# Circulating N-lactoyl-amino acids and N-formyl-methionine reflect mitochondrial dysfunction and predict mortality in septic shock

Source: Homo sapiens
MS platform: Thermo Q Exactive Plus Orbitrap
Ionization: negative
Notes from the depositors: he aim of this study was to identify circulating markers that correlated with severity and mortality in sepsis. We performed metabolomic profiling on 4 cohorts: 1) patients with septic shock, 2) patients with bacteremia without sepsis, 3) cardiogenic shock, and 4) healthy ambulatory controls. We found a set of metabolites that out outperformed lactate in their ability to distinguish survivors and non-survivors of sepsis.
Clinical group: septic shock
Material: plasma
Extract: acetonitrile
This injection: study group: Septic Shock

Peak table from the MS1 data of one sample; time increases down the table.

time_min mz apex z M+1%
2.23 253.083 8.2e4 - -
2.23 746.383 7.1e4 - -
2.23 189.004 6.7e4 - -
2.23 140.986 5.7e4 - -
2.25 563.347 2.5e5 - -
2.25 872.493 2.5e5 1 62
2.25 874.508 1.7e5 1 58
2.25 552.331 1.7e5 - -
2.25 711.341 1.3e5 - -
2.25 78.818 1.3e5 - -
2.25 80.372 1.1e5 - -
2.25 88.543 9.9e4 - -
2.25 175.112 9.9e4 - -
2.25 91.055 6.6e4 - -
2.25 568.362 6.4e4 - -
2.27 254.623 7.0e5 2 32
2.27 88.292 6.2e5 - -
2.27 78.706 5.3e5 - -
2.27 352.940 5.1e5 - -
2.27 113.024 4.3e5 - -
2.27 117.019 3.1e5 - -
2.27 268.127 2.2e5 - -
2.27 111.020 2.1e5 - -
2.27 135.045 1.1e5 - -
2.27 95.014 7.6e4 - -
2.27 437.192 7.2e4 - -
2.29 435.163 4.7e5 - -
2.29 124.040 3.9e5 - -
2.29 113.061 2.1e5 - -
2.29 87.007 2.0e5 - -
2.29 71.012 9.7e4 - -
2.29 139.051 9.7e4 - -
2.29 275.107 8.9e4 - -
2.29 198.113 8.0e4 - -
2.29 306.190 6.5e4 - -
2.31 403.142 6.4e5 1 20
2.31 579.350 6.4e5 - -
2.31 406.142 2.2e5 - -
2.31 167.082 2.1e5 - -
2.31 103.004 1.9e5 - -
2.31 714.303 1.7e5 - -
2.31 105.038 9.5e4 - -
2.31 88.417 7.9e4 - -
2.31 467.155 7.0e4 - -
2.31 175.059 6.7e4 - -
2.31 176.834 6.1e4 - -
2.31 80.483 4.8e4 - -
2.33 438.177 5.2e5 - -
2.33 561.331 3.3e5 - -
2.33 316.147 1.9e5 - -
2.33 163.113 1.1e5 - -
2.33 132.020 8.8e4 - -
2.33 705.313 8.4e4 - -
2.33 558.234 7.9e4 - -
2.33 553.334 5.9e4 - -
2.33 102.038 4.6e4 - -
2.33 145.041 4.3e4 - -
2.35 524.278 4.1e5 1 39
2.35 480.310 3.7e5 - -
2.35 538.334 2.4e5 - -
2.35 449.218 2.3e5 1 28
2.35 437.218 2.1e5 - -
2.35 239.079 2.1e5 - -
2.35 259.130 1.7e5 - -
2.35 462.169 1.6e5 - -
2.35 864.487 1.5e5 - -
2.35 80.372 1.5e5 - -
2.35 540.331 1.3e5 - -
2.35 888.488 7.3e4 - -
2.35 483.188 6.3e4 - -
2.35 123.056 4.8e4 - -
2.35 213.078 4.3e4 - -
2.37 500.278 6.2e5 1 30
2.37 199.109 5.8e5 1 9
2.37 417.159 3.2e5 - -
2.37 556.326 2.6e5 1 26
2.37 745.306 1.3e5 1 49
2.37 457.171 1.3e5 - -
2.37 721.308 1.0e5 - -
2.37 183.027 8.1e4 - -
2.37 526.315 7.3e4 - -
2.37 596.356 5.4e4 - -
2.37 103.957 5.3e4 - -
2.37 237.124 4.7e4 - -
2.39 130.066 3.8e5 - -
2.39 409.237 4.2e4 - -
2.41 389.137 8.2e5 1 23
2.41 478.294 4.3e5 1 27
2.41 437.143 2.1e5 - -
2.41 95.025 1.8e5 - -
2.41 540.367 5.9e4 - -
2.41 233.155 4.4e4 - -
2.43 174.056 5.9e5 - -
2.43 129.019 4.5e5 - -
2.43 127.040 3.8e5 - -
2.43 110.036 1.9e5 - -
2.43 171.139 1.9e5 - -
2.43 477.282 1.8e5 - -
2.43 551.236 9.2e4 - -
2.43 125.900 8.0e4 - -
2.43 181.054 7.2e4 - -
2.43 127.001 6.8e4 - -
2.43 241.075 6.1e4 - -
2.43 411.119 5.9e4 - -
2.43 438.222 5.2e4 - -
2.43 149.945 4.5e4 - -
2.43 590.261 4.4e4 - -
2.45 432.151 2.6e5 1 22
2.45 115.035 5.1e4 - -
2.47 119.035 5.3e5 - -
2.47 179.056 8.3e4 - -
2.47 761.375 6.5e4 - -
2.47 759.359 4.6e4 - -
2.49 116.043 7.6e5 - -
2.49 476.278 6.8e5 - -
2.49 134.895 2.5e5 - -
2.49 96.970 2.0e5 - -
2.49 145.014 1.2e5 - -
2.49 136.892 8.4e4 - -
2.49 249.063 6.3e4 - -
2.51 114.936 3.0e5 - -
2.51 132.075 2.6e5 - -
2.51 194.046 2.1e5 - -
2.51 512.269 1.5e5 1 34
2.51 161.009 5.1e4 - -
2.53 145.051 8.6e5 1 9
2.53 169.123 4.0e5 - -
2.53 224.056 1.6e5 - -
2.53 175.984 1.4e5 - -
2.53 519.209 1.1e5 - -
2.53 187.024 1.0e5 - -
2.53 85.066 1.0e5 - -
2.53 185.045 9.5e4 - -
2.53 293.942 7.2e4 - -
2.53 211.064 6.0e4 - -
2.53 160.106 4.4e4 - -
2.55 452.278 5.8e5 1 23
2.55 71.050 5.2e5 - -
2.55 97.030 3.2e5 - -
2.55 213.086 3.0e5 2 21
2.55 287.612 2.5e5 2 45
2.55 328.162 2.5e5 2 55
2.55 71.014 1.9e5 - -
2.55 143.082 1.6e5 - -
2.55 469.227 1.5e5 - -
2.55 227.067 1.5e5 - -
2.55 368.921 1.5e5 - -
2.55 166.039 1.3e5 - -
2.55 319.140 1.3e5 - -
2.55 207.103 1.2e5 - -
2.55 535.205 1.1e5 - -
2.55 117.044 1.1e5 - -
2.55 122.976 1.1e5 - -
2.55 179.035 9.9e4 - -
2.55 169.087 9.3e4 - -
2.55 227.093 8.5e4 - -
2.55 203.129 7.0e4 - -
2.55 297.124 6.9e4 - -
2.55 295.014 6.9e4 - -
2.55 343.140 6.8e4 - -
2.55 118.927 6.8e4 - -
2.55 125.072 6.4e4 - -
2.55 253.135 6.0e4 - -
2.55 112.040 5.5e4 - -
2.57 113.024 8.6e5 1 6
2.57 103.015 8.2e5 - -
2.57 389.197 7.3e5 1 23
2.57 471.242 5.8e5 1 30
2.57 129.056 4.3e5 - -
2.57 196.994 3.9e5 - -
2.57 92.035 3.8e5 - -
2.57 469.171 3.4e5 1 22
2.57 525.224 2.7e5 1 29
2.57 265.108 2.7e5 - -
2.57 183.103 2.5e5 - -
2.57 254.623 2.3e5 - -
2.57 162.023 2.1e5 - -
2.57 154.947 2.1e5 - -
2.57 179.038 2.0e5 - -
2.57 558.100 2.0e5 - -
2.57 181.087 1.8e5 - -
2.57 253.108 1.5e5 - -
2.57 232.979 1.4e5 - -
2.57 383.135 1.4e5 - -
2.57 341.124 1.4e5 - -
2.57 181.051 1.3e5 - -
2.57 184.000 1.3e5 - -
2.57 230.103 1.3e5 - -
2.57 407.112 1.3e5 - -
2.57 381.119 1.3e5 - -
2.57 254.961 1.3e5 - -
2.57 275.104 1.2e5 - -
2.57 283.109 1.2e5 - -
2.57 171.066 1.2e5 - -
2.57 181.009 1.1e5 - -
2.57 309.207 1.1e5 - -
2.57 305.161 1.0e5 - -
2.57 161.082 1.0e5 - -
2.57 227.129 9.5e4 - -
2.57 187.098 9.1e4 - -
